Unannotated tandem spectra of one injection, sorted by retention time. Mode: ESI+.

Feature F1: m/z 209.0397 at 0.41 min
mass_to_charge <- c(209.0392, 84.9596, 102.9702, 143.9972, 155.1006)
ab <- c(100.0, 69.9, 30.6, 12.5, 6.7)

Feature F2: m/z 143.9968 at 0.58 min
mass_to_charge <- c(84.9597, 122.0191, 120.0235, 102.9702, 97.0076, 120.9806, 102.0130, 78.9973, 98.0964, 121.9662)
ab <- c(100.0, 48.5, 44.1, 26.0, 20.4, 11.4, 3.3, 3.2, 3.1, 3.1)

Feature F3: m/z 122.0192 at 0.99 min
mass_to_charge <- c(122.0192, 97.0076, 84.9596, 78.9972, 100.0243, 99.0033, 104.0084, 102.9704, 95.0489, 88.0230, 67.0542, 81.0699, 74.9158, 87.1079, 90.8993)
ab <- c(100.0, 28.3, 10.3, 3.0, 2.6, 2.5, 1.6, 1.5, 1.4, 1.4, 1.2, 1.2, 1.2, 1.1, 1.1)

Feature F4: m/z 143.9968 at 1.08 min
mass_to_charge <- c(84.9597, 120.0235, 122.0191, 102.9702, 97.0076, 120.9805, 78.9972)
ab <- c(100.0, 47.0, 46.8, 24.3, 17.8, 9.6, 3.1)

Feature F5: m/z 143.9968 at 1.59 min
mass_to_charge <- c(84.9597, 120.0235, 122.0191, 102.9702, 97.0074, 120.9806, 102.0129, 56.9652, 121.9661)
ab <- c(100.0, 45.1, 44.5, 22.4, 16.7, 10.7, 3.9, 2.9, 2.8)

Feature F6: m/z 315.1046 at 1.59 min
mass_to_charge <- c(315.1047, 216.1230, 292.2513, 149.1284, 101.9016)
ab <- c(100.0, 13.8, 8.6, 7.1, 6.7)

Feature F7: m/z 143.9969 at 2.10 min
mass_to_charge <- c(84.9598, 122.0192, 120.0236, 97.0075, 102.9702, 120.9807, 78.9972, 102.0130, 88.0235)
ab <- c(100.0, 62.5, 58.9, 22.9, 22.1, 11.8, 4.2, 3.8, 2.8)

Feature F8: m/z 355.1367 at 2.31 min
mass_to_charge <- c(355.1367, 190.1228, 289.2293)
ab <- c(100.0, 34.2, 5.5)

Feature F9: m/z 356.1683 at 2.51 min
mass_to_charge <- c(356.1702, 176.1289, 90.9766, 112.8790, 57.0600)
ab <- c(100.0, 2.7, 2.3, 2.0, 1.8)

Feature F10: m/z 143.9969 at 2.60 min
mass_to_charge <- c(84.9597, 122.0191, 120.0235, 97.0076, 102.9702, 120.9807, 79.0180, 121.9661, 88.0232, 78.9972, 102.0129, 60.9580)
ab <- c(100.0, 82.6, 75.5, 28.2, 21.8, 14.2, 8.5, 6.4, 5.5, 4.2, 3.9, 2.1)

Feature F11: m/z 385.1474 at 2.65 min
mass_to_charge <- c(385.1478, 220.1328, 250.1977)
ab <- c(100.0, 26.7, 5.0)

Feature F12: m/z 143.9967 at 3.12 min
mass_to_charge <- c(122.0191, 84.9597, 120.0234, 97.0076, 102.9702, 120.9807, 121.9660, 60.9583, 79.0184, 102.0133, 78.9974, 88.0232, 56.9653)
ab <- c(100.0, 89.0, 67.5, 25.5, 21.5, 11.8, 7.7, 5.9, 5.5, 5.1, 4.1, 2.4, 2.3)

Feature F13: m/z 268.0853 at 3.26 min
mass_to_charge <- c(245.0689, 227.0589, 263.0800, 246.1943, 113.1172, 90.0564)
ab <- c(100.0, 58.4, 50.6, 6.6, 6.2, 5.9)

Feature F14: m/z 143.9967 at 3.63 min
mass_to_charge <- c(122.0191, 84.9597, 120.0236, 97.0075, 102.9702, 79.0180, 88.0231, 120.9808, 121.9661, 60.9580, 102.0128, 78.9970, 56.9652, 104.0086)
ab <- c(100.0, 80.9, 56.3, 29.2, 22.4, 11.0, 10.3, 7.6, 7.5, 7.3, 5.1, 4.6, 4.5, 2.1)

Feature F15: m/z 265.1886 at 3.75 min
mass_to_charge <- c(265.1876, 64.9997)
ab <- c(100.0, 6.5)

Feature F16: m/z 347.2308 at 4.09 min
mass_to_charge <- c(347.2303, 80.9479, 221.9811, 65.8991, 57.0137)
ab <- c(100.0, 10.9, 2.6, 2.1, 2.0)

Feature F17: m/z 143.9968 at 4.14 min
mass_to_charge <- c(122.0192, 84.9597, 120.0235, 79.0180, 88.0230, 97.0076, 102.9702, 121.9663, 60.9581, 120.9809, 56.9652, 70.0128, 78.9971, 103.9556, 102.0130, 117.0696)
ab <- c(100.0, 77.8, 47.3, 30.0, 24.0, 21.6, 18.7, 13.0, 10.4, 9.8, 5.7, 2.6, 2.4, 2.2, 2.2, 2.1)

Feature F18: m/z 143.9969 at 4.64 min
mass_to_charge <- c(122.0192, 121.9661, 84.9598, 79.0180, 120.0236, 88.0232, 102.9702, 97.0076, 62.9294, 120.9808, 60.9580, 56.9652, 103.9555, 120.9648, 70.0126)
ab <- c(100.0, 86.6, 67.5, 35.8, 34.2, 28.0, 19.2, 18.9, 15.2, 10.9, 8.6, 6.4, 5.9, 3.7, 3.1)

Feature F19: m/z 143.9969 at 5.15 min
mass_to_charge <- c(121.9661, 122.0192, 79.0181, 84.9598, 88.0231, 120.0237, 62.9295, 102.9703, 60.9582, 97.0075, 103.9554, 70.0129, 56.9652, 120.9646, 78.9972, 97.0281, 134.0123)
ab <- c(100.0, 85.6, 70.4, 62.2, 40.0, 29.5, 16.2, 15.5, 14.4, 11.3, 10.7, 9.5, 8.6, 4.4, 2.9, 2.8, 2.2)

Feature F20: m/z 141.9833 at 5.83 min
mass_to_charge <- c(118.9673, 79.0180, 88.0231, 59.9307, 120.0234, 60.9580, 72.9374, 113.9637, 58.9611, 90.9478, 75.0998, 131.9738, 56.9652, 70.0130, 74.0966, 100.9566, 141.9836, 60.0446)
ab <- c(100.0, 42.9, 30.9, 19.3, 17.3, 17.0, 15.1, 14.2, 11.6, 11.2, 10.8, 5.5, 4.7, 3.9, 3.7, 3.5, 3.1, 3.1)

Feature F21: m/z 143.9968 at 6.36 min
mass_to_charge <- c(79.0180, 121.9661, 88.0232, 84.9599, 122.0193, 62.9295, 56.9653, 70.0128, 60.9581, 120.0236, 103.9553, 102.9704, 97.0076, 120.9652, 97.0284, 120.9810, 61.9282)
ab <- c(100.0, 89.3, 75.2, 38.9, 22.8, 15.9, 15.8, 14.7, 11.4, 9.7, 9.0, 8.6, 4.5, 4.3, 2.7, 2.6, 2.4)

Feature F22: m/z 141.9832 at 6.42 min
mass_to_charge <- c(118.9673, 79.0181, 88.0233, 59.9306, 60.9581, 72.9375, 113.9635, 70.0129, 75.1001, 56.9654, 100.9571, 120.0233, 97.0076, 131.9744, 141.9831, 58.9611, 124.0756, 83.8806)
ab <- c(100.0, 76.0, 41.9, 23.4, 17.6, 15.7, 15.1, 6.9, 6.5, 6.1, 5.5, 4.8, 4.6, 4.0, 3.9, 3.6, 3.0, 2.9)

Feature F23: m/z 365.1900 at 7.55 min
mass_to_charge <- c(301.1463, 319.1559, 299.1306, 281.1197, 279.1038, 302.1491, 297.1122, 218.9373, 283.1353, 209.8821, 241.8086)
ab <- c(100.0, 87.4, 26.7, 24.9, 12.4, 9.7, 8.5, 7.9, 6.7, 6.3, 6.1)

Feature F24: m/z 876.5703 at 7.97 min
mass_to_charge <- c(146.9819, 86.0966, 502.3246, 607.7716, 185.0178, 452.2924, 812.0490, 248.2883, 59.0139)
ab <- c(100.0, 59.4, 13.1, 7.7, 7.3, 7.3, 6.8, 6.8, 5.0)

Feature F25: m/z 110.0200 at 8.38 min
mass_to_charge <- c(87.0041, 96.0093, 69.0450, 88.0043, 77.9988, 72.9373, 97.0094, 90.9475)
ab <- c(100.0, 12.8, 4.5, 4.3, 4.1, 3.9, 3.3, 3.0)

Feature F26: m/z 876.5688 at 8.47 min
mass_to_charge <- c(146.9816, 86.0966, 502.3309, 625.5139, 597.6070, 435.8137, 148.8311, 601.9403, 250.8330, 64.0162)
ab <- c(100.0, 54.9, 11.7, 7.0, 6.6, 6.5, 6.2, 6.1, 6.1, 5.1)

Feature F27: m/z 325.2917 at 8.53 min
mass_to_charge <- c(93.0366, 325.2930, 75.0263, 261.8937, 285.1930, 123.8377, 200.8684, 95.0856, 233.8973, 204.1407, 124.0935, 198.0604, 195.9306)
ab <- c(100.0, 24.0, 21.3, 6.1, 5.2, 5.0, 4.9, 4.8, 4.8, 4.7, 4.5, 4.5, 4.0)

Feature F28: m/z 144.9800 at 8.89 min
mass_to_charge <- c(121.9661, 62.9294, 103.9555, 144.9820, 120.9648)
ab <- c(100.0, 22.3, 10.6, 3.8, 2.1)

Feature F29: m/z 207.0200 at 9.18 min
mass_to_charge <- c(115.9640, 133.9746, 184.0011, 165.1135, 165.9908, 124.0866, 116.9716, 156.9908, 166.0973)
ab <- c(100.0, 38.0, 12.0, 7.7, 6.8, 4.5, 4.1, 2.4, 2.2)

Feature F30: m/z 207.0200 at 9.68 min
mass_to_charge <- c(115.9641, 133.9747, 184.0018, 116.9722, 156.9908, 165.9909)
ab <- c(100.0, 37.2, 13.0, 5.6, 4.9, 4.6)

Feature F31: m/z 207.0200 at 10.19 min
mass_to_charge <- c(115.9640, 133.9747, 184.0015, 165.9910, 156.9912, 116.9718)
ab <- c(100.0, 35.1, 11.3, 6.9, 5.5, 4.7)

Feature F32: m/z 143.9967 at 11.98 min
mass_to_charge <- c(121.9661, 79.0180, 84.9598, 88.0232, 122.0192, 120.9649, 62.9294, 102.9702, 56.9652, 60.9581, 103.9555, 70.0129, 120.0236, 120.9802, 97.0075, 97.0285, 61.9282, 118.9672)
ab <- c(100.0, 82.2, 66.7, 54.1, 31.3, 22.6, 19.0, 15.9, 15.0, 12.3, 10.0, 9.9, 8.9, 6.6, 5.6, 4.4, 3.6, 2.8)

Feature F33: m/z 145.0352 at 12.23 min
mass_to_charge <- c(122.0192, 121.9661, 84.9598, 97.0076, 62.9294, 103.9555, 102.9701, 78.9972)
ab <- c(100.0, 44.2, 12.0, 10.1, 8.6, 4.1, 2.4, 2.0)

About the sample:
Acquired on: Q Exactive
Method: C18 positive mode Q Exactive
Run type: blank
Dataset: ONR Primary - Human-Plasma
Keywords: GNPS, metabolomics, sleep, humans
Repository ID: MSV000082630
